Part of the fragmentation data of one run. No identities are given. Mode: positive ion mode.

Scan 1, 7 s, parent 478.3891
intense (above 30% of base peak): [88.1127 / 478.3860]
faint (below 10%): [88.0759 / 221.0869 / 264.1377 / 266.1694 / 281.0561 / 293.1952 / 297.0650 / 297.9261 / 308.2243 / 371.1048 / 377.2158 / 395.1898 / 418.1733 / 419.2498 / 461.2878]

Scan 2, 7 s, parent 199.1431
intense (above 30% of base peak): [98.9609 / 157.0953 / 157.9741 / 199.1423]
moderate (10-30%): [98.9780 / 116.9503 / 138.9641]
faint (below 10%): [54.9850 / 82.0294 / 87.0568 / 97.9893 / 113.9816 / 115.0850 / 126.9627 / 139.0880 / 157.1287 / 158.0119]

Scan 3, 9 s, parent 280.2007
intense (above 30% of base peak): [98.9763 / 158.9951 / 159.0320 / 160.0365 / 202.0505 / 280.2011]
moderate (10-30%): [99.9795 / 149.0255 / 150.0254 / 159.9991 / 196.1071 / 197.1478 / 201.0453 / 220.0584 / 220.0937 / 238.1529]
faint (below 10%): [126.0888 / 154.0661 / 220.0196 / 245.1377 / 252.1693 / 263.2106]

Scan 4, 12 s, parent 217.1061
intense (above 30% of base peak): [98.9718 / 157.0088]
moderate (10-30%): [158.0049]
faint (below 10%): [54.9856 / 155.0617 / 173.0747 / 175.9750]

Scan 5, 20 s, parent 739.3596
intense (above 30% of base peak): [739.3640]
moderate (10-30%): [155.0700 / 173.0811 / 217.1065 / 389.1831 / 433.2054 / 649.3123 / 693.3344 / 721.8451]
faint (below 10%): [111.0459 / 261.1306 / 345.1498 / 461.1859 / 477.2349 / 553.0488 / 561.2609 / 605.2708 / 621.2213 / 635.8152 / 657.8151 / 722.2990 / 730.8445]

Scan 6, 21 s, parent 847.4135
intense (above 30% of base peak): [686.4333 / 688.4311 / 794.3655]
moderate (10-30%): [112.8950 / 155.0686 / 173.0789 / 217.1106 / 304.7419 / 433.1935 / 433.2152 / 477.2362 / 683.2325 / 684.4504 / 739.4368 / 741.4395 / 741.4648 / 792.3412 / 792.3803 / 794.4525]
faint (below 10%): [552.5604 / 658.4830 / 794.4160]

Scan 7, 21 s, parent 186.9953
intense (above 30% of base peak): [104.9886]
moderate (10-30%): [112.8913]

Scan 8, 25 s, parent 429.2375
intense (above 30% of base peak): [429.2387]
moderate (10-30%): [166.9511 / 330.9552 / 331.0703]
faint (below 10%): [136.9420 / 150.9739 / 218.9409 / 218.9849 / 231.0995 / 233.1020 / 249.0200 / 249.0463 / 249.0881 / 264.9852 / 265.0276 / 265.0621 / 302.9768 / 331.0984 / 331.1309 / 346.9287 / 347.1532 / 369.0113]

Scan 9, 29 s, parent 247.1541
intense (above 30% of base peak): [55.0212 / 113.0597]
moderate (10-30%): [59.0513 / 105.0695 / 133.0634 / 139.0749 / 212.1547 / 230.1449]
faint (below 10%): [73.0308 / 97.0709 / 117.0922 / 121.0051 / 131.0686 / 157.0856 / 170.1193 / 175.1370 / 180.1123 / 183.0367 / 183.1175 / 189.1134 / 212.1326 / 229.1415]

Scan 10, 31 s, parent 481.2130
intense (above 30% of base peak): [423.1693 / 481.2136]
moderate (10-30%): [182.1536]
faint (below 10%): [124.1117 / 375.1699 / 387.1888 / 421.2076 / 421.2265 / 464.1440]

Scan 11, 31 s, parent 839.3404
intense (above 30% of base peak): [425.1351 / 453.1658]
moderate (10-30%): [839.3382]

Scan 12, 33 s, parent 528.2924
intense (above 30% of base peak): [119.0846 / 415.2120 / 528.2969]
moderate (10-30%): [135.0817 / 281.1382 / 468.1337]
faint (below 10%): [114.0917 / 283.1802 / 327.1998 / 454.1723 / 511.3938]

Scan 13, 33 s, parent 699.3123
intense (above 30% of base peak): [453.1682]
moderate (10-30%): [285.1218 / 437.1926]

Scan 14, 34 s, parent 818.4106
intense (above 30% of base peak): [415.2110 / 432.2372]
moderate (10-30%): [119.0859 / 387.1796 / 404.2058 / 818.4074]
faint (below 10%): [135.0800 / 281.1373]

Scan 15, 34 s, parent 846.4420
intense (above 30% of base peak): [415.2099 / 432.2365]
moderate (10-30%): [119.0857 / 281.1383 / 846.4384]
faint (below 10%): [135.0806 / 295.1177 / 397.2008]

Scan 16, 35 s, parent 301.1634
intense (above 30% of base peak): [113.0606 / 180.9772 / 241.0318 / 255.1095]
moderate (10-30%): [179.0836 / 188.9914 / 214.1537 / 225.0838 / 244.9977 / 266.2154 / 284.1714]
faint (below 10%): [55.0195 / 69.0735 / 154.9421 / 227.1169 / 284.1952]

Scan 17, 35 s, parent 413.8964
intense (above 30% of base peak): [88.1145 / 119.0854 / 132.1451 / 263.1308]
moderate (10-30%): [81.0723 / 100.1089]
faint (below 10%): [100.1149]

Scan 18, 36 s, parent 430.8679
intense (above 30% of base peak): [133.0650 / 297.1319]
moderate (10-30%): [279.1221 / 414.2052 / 415.2099]
faint (below 10%): [119.0846 / 129.0568 / 135.0789 / 151.0754 / 413.2036]

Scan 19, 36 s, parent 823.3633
intense (above 30% of base peak): [437.1936]
moderate (10-30%): [409.1611 / 823.3680]

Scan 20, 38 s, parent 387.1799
intense (above 30% of base peak): [105.0709 / 175.0161 / 331.1308]
moderate (10-30%): [121.0650]
faint (below 10%): [77.0405 / 79.0557 / 93.0713 / 119.0511 / 133.0666 / 231.0779 / 267.1221 / 275.0686 / 369.1743]

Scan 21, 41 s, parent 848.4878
intense (above 30% of base peak): [415.2117 / 416.2156 / 417.2189 / 433.2424]
moderate (10-30%): [119.0863 / 432.2380 / 434.2442]
faint (below 10%): [120.0896 / 135.0810 / 281.1390 / 282.1427]

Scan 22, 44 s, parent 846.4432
intense (above 30% of base peak): [415.2094]
moderate (10-30%): [119.0857 / 281.1383 / 432.2363 / 846.4376]
faint (below 10%): [135.0806 / 397.2004]

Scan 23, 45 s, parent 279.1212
intense (above 30% of base peak): [98.9762 / 158.9969 / 159.0332]
moderate (10-30%): [149.0239 / 201.0459 / 219.0551 / 219.0920 / 279.1234]
faint (below 10%): [133.0670 / 173.0503 / 219.0157]

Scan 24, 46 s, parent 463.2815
intense (above 30% of base peak): [418.2219 / 463.2766]
moderate (10-30%): [119.0859 / 120.0881 / 445.3318]
faint (below 10%): [121.0913 / 135.0804 / 136.0844 / 283.1391 / 297.1503 / 313.2214 / 329.2469 / 342.0204 / 380.2022 / 407.1006 / 407.1107 / 417.2083 / 417.3339 / 427.3071 / 430.0863 / 444.9785 / 446.2199]

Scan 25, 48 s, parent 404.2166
intense (above 30% of base peak): [331.1306 / 387.1922]
moderate (10-30%): [175.0164]
faint (below 10%): [105.0715 / 275.0693 / 404.2216]

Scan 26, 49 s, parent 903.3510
intense (above 30% of base peak): [453.1585 / 489.1346 / 489.3553 / 867.3627]
moderate (10-30%): [437.1945]
faint (below 10%): [319.0829 / 355.0595 / 439.1659 / 488.3421 / 489.1953 / 489.2614 / 489.2976 / 843.3220]

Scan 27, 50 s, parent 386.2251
intense (above 30% of base peak): [313.1203 / 369.1824]
moderate (10-30%): [257.0577]
faint (below 10%): [83.0509 / 133.0648 / 173.0965 / 175.0150]

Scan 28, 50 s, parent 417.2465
intense (above 30% of base peak): [119.0862 / 120.0891]
moderate (10-30%): [121.0931 / 135.0804 / 344.1351 / 400.1979]
faint (below 10%): [107.0862 / 133.0659 / 134.0682 / 136.0851 / 137.0877 / 282.1412 / 283.1397 / 297.1242 / 343.1268]

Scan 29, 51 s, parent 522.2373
intense (above 30% of base peak): [393.0845 / 449.1476]
moderate (10-30%): [337.0216 / 522.2380]
faint (below 10%): [260.9919 / 437.1929 / 505.2118]

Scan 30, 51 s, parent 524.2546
intense (above 30% of base peak): [451.1629]
moderate (10-30%): [331.1296 / 395.0993 / 524.2571]
faint (below 10%): [377.0901 / 387.1920 / 433.1540 / 507.2272]

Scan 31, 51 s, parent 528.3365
intense (above 30% of base peak): [119.0856 / 394.0785 / 415.2089 / 457.3441 / 468.1266 / 472.1305 / 511.3923]
moderate (10-30%): [100.1107 / 102.1297 / 135.0802 / 206.0132 / 248.0250 / 260.0090 / 281.2383 / 397.1986 / 468.1520 / 471.1230 / 475.3506 / 475.3819 / 493.3687 / 493.3928 / 511.2505]

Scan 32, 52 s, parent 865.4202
intense (above 30% of base peak): [437.1924 / 451.2077 / 453.1656 / 865.4088]
moderate (10-30%): [451.1524]
faint (below 10%): [433.1768 / 434.1748]

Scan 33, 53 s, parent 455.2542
intense (above 30% of base peak): [455.2500]
moderate (10-30%): [59.0633]
faint (below 10%): [119.0860 / 120.0910 / 135.0792 / 239.1500 / 304.1600 / 438.2324 / 438.3221]

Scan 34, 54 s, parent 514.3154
intense (above 30% of base peak): [514.3161]
moderate (10-30%): [100.1135 / 119.0858 / 415.2116]
faint (below 10%): [83.0871 / 88.1149 / 135.0807 / 281.1355 / 371.2264 / 413.1969 / 454.1534 / 469.2267 / 497.3643 / 497.3904 / 512.6673]

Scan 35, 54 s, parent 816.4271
intense (above 30% of base peak): [251.1284 / 385.2017 / 415.2101 / 432.2411]
moderate (10-30%): [133.0653 / 281.1413 / 402.2290 / 420.1861 / 474.2772 / 816.4312]
faint (below 10%): [119.0862 / 261.1149 / 263.1279 / 367.1860 / 397.1922 / 402.1923 / 402.2732 / 419.1879 / 439.2373 / 457.2607 / 474.3086]

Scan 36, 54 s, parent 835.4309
intense (above 30% of base peak): [421.2043 / 437.1938]
faint (below 10%): [439.1951 / 451.2076 / 453.1649]

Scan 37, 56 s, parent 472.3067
intense (above 30% of base peak): [88.1128 / 427.2106]
moderate (10-30%): [119.0848 / 171.0999 / 303.1635 / 455.3287]
faint (below 10%): [74.0981 / 76.0813 / 88.0776 / 95.0495 / 102.1264 / 251.1241 / 293.1366 / 303.1419 / 399.1815 / 437.3107 / 455.2368 / 455.2934]

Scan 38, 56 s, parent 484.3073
intense (above 30% of base peak): [88.1135 / 484.3037]
moderate (10-30%): [431.3524 / 467.3713]
faint (below 10%): [100.1130 / 251.1313 / 389.3441 / 403.3558 / 413.3370 / 449.3599 / 482.7555]

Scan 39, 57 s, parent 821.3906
intense (above 30% of base peak): [407.1832 / 437.1933 / 821.3862]
moderate (10-30%): [479.2386]
faint (below 10%): [423.1556 / 453.1660]

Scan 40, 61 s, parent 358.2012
intense (above 30% of base peak): [313.1433 / 341.0952 / 358.2007]
moderate (10-30%): [149.0231 / 205.0848]
faint (below 10%): [91.0557 / 152.0596 / 165.0746 / 173.1297 / 196.9214 / 239.0688 / 256.9610 / 309.2122]

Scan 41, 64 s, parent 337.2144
intense (above 30% of base peak): [337.2121]
moderate (10-30%): [59.0632 / 133.0640 / 159.1197 / 187.1136]
faint (below 10%): [81.0734 / 105.0677 / 119.0846 / 123.1202 / 129.0714 / 133.1080 / 142.0763 / 144.0924 / 157.0999 / 163.1434 / 167.1554 / 182.1611 / 194.0894 / 211.1158 / 216.9628 / 254.1497 / 279.0907]

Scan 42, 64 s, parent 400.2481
intense (above 30% of base peak): [88.1134 / 400.2468]
moderate (10-30%): [133.0650 / 233.1179]
faint (below 10%): [119.0854 / 337.1764 / 383.1863]

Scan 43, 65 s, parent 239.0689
intense (above 30% of base peak): [105.0345 / 127.0475 / 152.0672 / 154.0876 / 155.0429 / 169.0917 / 170.0803 / 180.9868 / 197.0868]
moderate (10-30%): [84.0833 / 155.0642 / 163.0758 / 180.9725]

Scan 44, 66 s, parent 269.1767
intense (above 30% of base peak): [98.9849 / 100.9885 / 269.1766]
moderate (10-30%): [156.0511 / 157.0512 / 212.1183 / 213.1124]
faint (below 10%): [80.9757 / 82.9760 / 99.9864 / 155.0479 / 211.1118 / 251.2021]

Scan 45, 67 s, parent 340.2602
intense (above 30% of base peak): [74.0987 / 340.2615]
faint (below 10%): [98.9792 / 149.0155 / 158.9949 / 213.1211 / 267.1737 / 284.0983 / 305.2440 / 323.1772 / 323.2279 / 323.2609]

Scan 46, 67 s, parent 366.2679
intense (above 30% of base peak): [88.1133 / 366.2669]
moderate (10-30%): [100.1128]
faint (below 10%): [98.9845 / 267.1704 / 279.0992]

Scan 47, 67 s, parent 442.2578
intense (above 30% of base peak): [263.1290 / 397.2033 / 442.2595]
moderate (10-30%): [119.0862]
faint (below 10%): [133.0649 / 135.0797 / 207.1017]

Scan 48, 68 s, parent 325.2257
intense (above 30% of base peak): [59.0633 / 325.2216]
faint (below 10%): [88.1120 / 98.9849 / 149.0240 / 149.0343 / 150.0258 / 180.1767 / 208.1629 / 264.9650 / 265.1468 / 267.1672 / 280.0861 / 280.1584 / 280.1734]

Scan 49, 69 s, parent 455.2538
intense (above 30% of base peak): [59.0627 / 455.2527]
faint (below 10%): [119.0859 / 337.2111 / 391.3551 / 438.2066]

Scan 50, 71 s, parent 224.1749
intense (above 30% of base peak): [165.0511 / 165.1036 / 182.1301 / 224.1770]
moderate (10-30%): [122.0698 / 123.0597 / 140.0492 / 140.1235 / 182.0962]
faint (below 10%): [82.0275 / 164.1200 / 167.1508]

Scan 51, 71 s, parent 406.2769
intense (above 30% of base peak): [406.2801]
moderate (10-30%): [185.0774 / 323.2161 / 346.0219 / 361.2207]
faint (below 10%): [129.0180 / 129.0273 / 139.0022 / 157.0122 / 180.0744 / 207.0352 / 259.0934 / 259.1526 / 315.1429 / 323.1882 / 329.1580 / 347.0362 / 347.2123 / 365.2172 / 389.1923 / 389.2143 / 389.2324]

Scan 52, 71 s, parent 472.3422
intense (above 30% of base peak): [119.0856 / 455.2435 / 472.3394]
moderate (10-30%): [427.2097 / 455.3774]
faint (below 10%): [88.1139 / 133.0646 / 135.0780 / 159.1131 / 263.1255 / 303.1700 / 321.1810 / 373.3471 / 377.3405 / 391.3641 / 395.3596 / 401.3420 / 419.3461 / 437.3677]

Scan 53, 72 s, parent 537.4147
intense (above 30% of base peak): [519.4110 / 520.2309 / 537.4081]
moderate (10-30%): [105.0737 / 279.1181 / 389.3460 / 393.0713 / 393.1028 / 399.3009 / 399.3165 / 406.3006 / 450.1585 / 466.3738 / 479.2651 / 501.3925 / 502.3912 / 502.4131 / 520.2602 / 520.4259]
faint (below 10%): [279.2202 / 405.2927 / 450.1839]

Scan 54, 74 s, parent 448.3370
intense (above 30% of base peak): [431.1748 / 448.3417]
moderate (10-30%): [375.1167]
faint (below 10%): [85.0308 / 88.1143 / 149.0396 / 223.0523 / 243.0134 / 279.1144 / 335.1781 / 392.1038]

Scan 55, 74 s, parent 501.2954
intense (above 30% of base peak): [501.2947]
moderate (10-30%): [59.0629]
faint (below 10%): [119.0877 / 417.0829 / 433.1251 / 456.2323 / 483.3747 / 484.2761 / 484.3227]

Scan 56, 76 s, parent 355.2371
intense (above 30% of base peak): [59.0647 / 355.2354]
moderate (10-30%): [84.0856 / 88.1124]
faint (below 10%): [71.0518 / 89.1143 / 119.0881 / 133.0644 / 159.1136 / 169.0981 / 187.1197 / 188.1104 / 199.0746 / 337.2711]

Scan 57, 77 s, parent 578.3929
intense (above 30% of base peak): [520.3386]
moderate (10-30%): [184.0725 / 578.3912]
faint (below 10%): [451.1655 / 502.3251]

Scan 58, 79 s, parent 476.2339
intense (above 30% of base peak): [419.0874 / 431.1703 / 435.1167 / 476.2322]
moderate (10-30%): [255.0617]
faint (below 10%): [74.0989 / 223.0428 / 228.9517 / 243.0173 / 379.0564]

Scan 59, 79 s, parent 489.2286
intense (above 30% of base peak): [489.2256]
moderate (10-30%): [59.0623 / 250.1154]
faint (below 10%): [99.0518 / 119.0863 / 120.0883 / 133.0643 / 134.0654 / 177.1206 / 249.1124 / 279.1128 / 281.1314 / 303.2387 / 375.1181 / 416.2016 / 416.2201 / 431.1756 / 431.1903 / 472.2800]

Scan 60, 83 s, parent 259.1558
intense (above 30% of base peak): [129.0198 / 158.0141 / 185.0820 / 259.1577]
moderate (10-30%): [69.0021 / 98.9769 / 111.0089 / 119.0873 / 241.2242]
faint (below 10%): [111.0206]

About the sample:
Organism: Homo sapiens
Treatment: peak exercise
Clinical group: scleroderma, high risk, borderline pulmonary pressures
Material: plasma
Method: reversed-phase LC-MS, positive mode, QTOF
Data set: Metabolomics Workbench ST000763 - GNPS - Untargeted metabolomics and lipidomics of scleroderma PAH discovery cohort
